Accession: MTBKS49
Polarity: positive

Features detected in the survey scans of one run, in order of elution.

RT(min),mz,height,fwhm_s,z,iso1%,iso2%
0.41,342.812,3.0e1,4,-,-,-
0.41,381.835,4.1e1,14,-,-,-
0.41,341.815,3.9e1,17,-,-,-
0.41,161.970,3.9e1,20,-,-,-
0.42,138.976,5.3e1,4,-,-,-
0.42,142.958,5.0e1,9,-,-,-
0.45,281.051,5.1e1,13,-,-,-
0.45,147.952,4.5e1,4,-,-,-
0.46,139.987,1.3e2,16,-,-,-
0.48,125.966,6.3e1,14,-,-,-
0.48,178.991,3.5e1,17,-,-,-
0.49,383.840,5.8e1,9,-,-,-
0.49,147.934,4.4e1,4,-,-,-
0.49,185.990,3.7e1,4,-,-,-
0.50,182.965,1.2e2,29,-,-,-
0.50,154.967,9.4e1,19,-,-,-
0.52,380.839,5.9e1,19,-,-,-
0.52,223.062,3.8e1,13,-,-,-
0.52,487.743,3.3e1,4,-,-,-
0.53,144.964,4.7e1,12,-,-,-
0.56,382.840,5.8e1,7,-,-,-
0.56,116.953,5.5e1,29,-,-,-
0.57,100.965,3.7e1,4,-,-,-
0.57,133.931,3.2e1,24,-,-,-
0.57,138.974,5.3e1,10,-,-,-
0.57,185.986,3.7e1,7,-,-,-
0.58,140.953,5.4e1,6,-,-,-
0.58,188.977,4.4e1,21,-,-,-
0.60,385.840,3.8e1,8,-,-,-
0.60,342.816,3.1e1,15,-,-,-
0.60,159.966,3.0e1,7,-,-,-
0.62,300.862,3.6e1,5,-,-,-
0.63,386.837,4.3e1,3,-,-,-
0.63,384.836,5.7e1,12,-,-,-
0.63,223.066,3.8e1,7,-,-,-
0.63,341.810,3.1e1,4,-,-,-
0.65,382.837,6.4e1,5,-,-,-
0.65,185.988,4.2e1,3,-,-,-
0.65,343.813,3.1e1,4,-,-,-
0.67,384.840,5.1e1,5,-,-,-
0.67,147.930,3.6e1,5,-,-,-
0.69,318.870,8.4e1,5,-,-,-
0.70,417.872,8.3e1,4,-,-,-
0.71,562.813,9.6e1,5,-,-,-
0.72,418.874,8.5e1,4,-,-,-
0.72,427.895,6.6e1,2,-,-,-
0.72,616.820,6.1e1,3,-,-,-
0.72,802.763,6.0e1,3,-,-,-
0.72,284.926,5.5e1,4,-,-,-
0.72,384.922,5.1e1,3,-,-,-
0.72,890.731,4.7e1,3,-,-,-
0.73,428.894,7.9e1,5,-,-,-
0.73,240.968,6.7e1,5,-,-,-
0.73,738.769,6.1e1,3,-,-,-
0.73,732.771,5.8e1,3,-,-,-
0.73,745.773,5.6e1,4,-,-,-
0.73,699.786,5.0e1,3,-,-,-
0.74,672.824,1.0e2,3,-,-,-
0.74,833.740,1.0e2,4,-,-,-
0.74,660.811,9.9e1,3,-,-,-
0.74,559.841,9.7e1,4,-,-,-
0.74,446.865,9.6e1,4,-,-,-
0.74,818.753,9.0e1,4,-,-,-
0.74,531.826,8.7e1,3,-,-,-
0.74,659.816,8.6e1,3,-,-,-
0.74,762.760,8.6e1,4,-,-,-
0.74,790.766,8.2e1,3,-,-,-
0.74,820.749,7.9e1,3,-,-,-
0.74,529.855,7.2e1,4,-,-,-
0.74,772.765,7.0e1,3,-,-,-
0.74,641.795,6.9e1,3,-,-,-
0.74,581.816,6.6e1,3,-,-,-
0.74,906.713,6.3e1,4,-,-,-
0.74,892.717,6.1e1,4,-,-,-
0.74,152.038,5.9e1,4,-,-,-
0.74,828.738,5.9e1,3,-,-,-
0.74,955.704,5.7e1,2,-,-,-
0.74,300.901,5.6e1,4,-,-,-
0.74,851.738,5.1e1,3,-,-,-
0.74,566.816,4.5e1,3,-,-,-
0.74,430.857,1.3e2,4,-,-,-
0.74,426.896,1.2e2,4,-,-,-
0.74,674.804,1.2e2,3,-,-,-
0.74,734.753,1.1e2,3,-,-,-
0.74,706.779,1.1e2,3,-,-,-
0.74,348.866,1.0e2,4,-,-,-
0.74,653.784,1.0e2,4,-,-,-
0.74,676.791,1.0e2,3,-,-,-
0.74,646.800,9.6e1,4,1,65,-
0.74,597.804,9.4e1,4,-,-,-
0.74,645.799,9.0e1,4,-,-,-
0.74,532.827,8.8e1,4,-,-,-
0.74,530.856,8.7e1,5,-,-,-
0.74,632.801,8.5e1,4,-,-,-
0.74,754.765,8.5e1,4,-,-,-
0.74,819.748,8.1e1,4,-,-,-
0.74,255.942,7.9e1,4,-,-,-
0.74,697.778,7.8e1,3,-,-,-
0.74,736.766,7.3e1,3,-,-,-
0.74,631.806,7.1e1,3,-,-,-
